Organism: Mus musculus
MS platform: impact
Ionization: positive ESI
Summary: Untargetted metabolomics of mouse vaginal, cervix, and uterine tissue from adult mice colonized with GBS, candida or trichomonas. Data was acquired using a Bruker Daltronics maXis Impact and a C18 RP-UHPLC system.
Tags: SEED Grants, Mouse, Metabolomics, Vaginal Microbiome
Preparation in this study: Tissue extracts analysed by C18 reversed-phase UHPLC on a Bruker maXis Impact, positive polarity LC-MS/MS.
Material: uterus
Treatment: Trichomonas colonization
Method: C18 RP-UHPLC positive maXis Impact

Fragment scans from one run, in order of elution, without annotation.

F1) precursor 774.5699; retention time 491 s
ProductMz	rel. int.
100.1137	119
153.1258	39
184.0721	999
185.0741	39
246.1690	36
270.2445	35
341.3004	41
385.2702	103
386.2742	61
390.2787	37
440.3705	40
613.4788	39
628.5146	352
629.5129	183
720.5386	45
730.4716	40
772.5250	49
774.5697	113

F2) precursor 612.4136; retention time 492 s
ProductMz	rel. int.
184.0747	22
283.2675	17
557.1628	15
612.4125	999

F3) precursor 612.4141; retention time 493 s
ProductMz	rel. int.
117.0925	10
175.1316	8
612.4135	999

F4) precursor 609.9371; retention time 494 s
ProductMz	rel. int.
117.0916	508
175.1328	963
184.0686	999
200.9509	360
389.2550	508

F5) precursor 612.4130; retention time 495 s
ProductMz	rel. int.
175.1323	6
313.1996	5
612.4140	999

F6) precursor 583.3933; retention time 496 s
ProductMz	rel. int.
184.0715	174
226.9484	42
558.0170	75
581.8694	54
583.3914	999

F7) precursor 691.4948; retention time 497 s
ProductMz	rel. int.
184.0709	108
688.4854	13
689.4920	12
691.4972	999

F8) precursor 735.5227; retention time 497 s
ProductMz	rel. int.
184.0725	414
313.2653	61
599.5028	48
732.5042	34
735.5218	999

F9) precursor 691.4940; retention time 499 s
ProductMz	rel. int.
184.0699	107
549.5040	26
687.4880	24
688.4793	88
689.4191	24
689.4828	83
691.4931	999

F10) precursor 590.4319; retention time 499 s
ProductMz	rel. int.
87.0439	49
99.0821	66
117.0905	149
175.1272	77
313.1984	47
331.2140	149
519.2583	212
520.2645	152
587.0488	55
587.4136	999
588.4177	402

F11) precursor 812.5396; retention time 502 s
ProductMz	rel. int.
86.0977	25
124.9991	17
146.9812	25
184.0718	999
185.0744	55
207.9957	11
627.5358	14
629.4734	136
630.4753	51
631.4841	11
753.4671	106
754.4689	48
755.4692	17
812.5413	113

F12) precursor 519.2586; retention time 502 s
ProductMz	rel. int.
224.2338	9
264.2674	10
307.1101	8
362.7663	8
371.2561	9
516.3923	168
517.3525	14
517.3959	52
519.2580	999

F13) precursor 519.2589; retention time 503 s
ProductMz	rel. int.
184.0736	9
251.0386	8
362.7614	8
371.2583	13
515.3919	17
516.3052	9
516.3936	190
517.3907	43
519.2587	999

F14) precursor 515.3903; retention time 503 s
ProductMz	rel. int.
239.2376	13
257.2433	23
363.1695	11
512.2855	12
513.2911	13
515.3902	999

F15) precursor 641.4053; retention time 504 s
ProductMz	rel. int.
184.0722	15
559.4168	13
638.3807	28
639.3905	202
641.4077	999

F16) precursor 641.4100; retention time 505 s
ProductMz	rel. int.
117.0919	15
556.3480	14
638.3837	21
639.3907	193
641.4102	999

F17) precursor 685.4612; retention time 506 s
ProductMz	rel. int.
184.0708	79
317.2079	26
327.2277	28
335.2163	26
682.4414	22
683.3753	26
683.4455	93
685.4606	999

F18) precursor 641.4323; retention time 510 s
ProductMz	rel. int.
117.0898	8
175.1286	6
233.1730	6
639.3878	37
641.4320	999

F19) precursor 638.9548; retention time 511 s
ProductMz	rel. int.
117.0905	999
175.1322	524
184.0699	166
186.1230	204
233.1709	417
313.1952	185
371.2473	181
389.2446	236
390.2486	145
447.2928	356
448.2976	240
545.3715	160
635.4118	465
635.7382	496
636.0820	417
636.4154	288
637.3874	459

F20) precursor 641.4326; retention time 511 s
ProductMz	rel. int.
117.0903	8
175.1303	6
639.3907	22
641.4326	999

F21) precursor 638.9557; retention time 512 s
ProductMz	rel. int.
81.0325	354
99.0789	242
117.0909	877
175.1317	729
184.0700	236
186.1225	217
233.1693	485
255.1517	210
313.1928	266
389.2526	274
447.2827	305
505.3259	294
563.3762	199
635.4161	725
635.7481	999
636.0750	573
636.4130	442
637.4147	457

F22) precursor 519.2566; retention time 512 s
ProductMz	rel. int.
516.3421	250
516.3884	92
516.8480	177
517.3512	104
517.4210	28
519.2608	999

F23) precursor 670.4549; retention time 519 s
ProductMz	rel. int.
117.0879	12
175.1288	8
184.0706	12
641.4345	9
667.4246	18
668.0684	7
668.4168	9
670.4544	999

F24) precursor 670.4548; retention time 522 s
ProductMz	rel. int.
117.0900	11
233.1718	8
667.4280	7
670.4547	999

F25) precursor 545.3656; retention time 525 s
ProductMz	rel. int.
528.4788	37
542.3353	33
545.3641	999

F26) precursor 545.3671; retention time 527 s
ProductMz	rel. int.
528.4720	103
542.3430	49
543.3335	56
543.4277	46
545.3640	999

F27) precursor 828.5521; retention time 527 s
ProductMz	rel. int.
86.0981	58
146.9806	217
184.0719	999
185.0740	58
226.9510	21
623.5026	98
624.5010	23
625.4843	21
645.4846	358
646.4850	137
647.4852	35
767.4741	24
769.4754	340
770.4773	176
771.4777	31
825.5096	28
826.5167	29
828.5462	510

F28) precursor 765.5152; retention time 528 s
ProductMz	rel. int.
79.0565	28
95.0852	30
120.9665	35
164.0076	78
184.0715	557
185.0748	39
226.9507	47
339.2859	26
577.5183	70
578.5214	30
621.4825	31
622.4904	29
623.5043	55
625.5139	169
626.5176	75
627.5257	73
721.4742	32
765.5134	999

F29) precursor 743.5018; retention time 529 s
ProductMz	rel. int.
95.0881	31
158.9612	34
164.0064	77
184.0718	636
265.2550	42
583.5017	45
599.5063	71
600.5080	72
601.5158	583
602.5197	270
603.5236	87
605.4895	40
703.4641	162
704.4586	65
718.1262	32
740.4256	33
740.5273	34
743.4998	999

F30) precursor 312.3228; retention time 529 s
ProductMz	rel. int.
88.0765	163
310.3110	38
312.3229	999
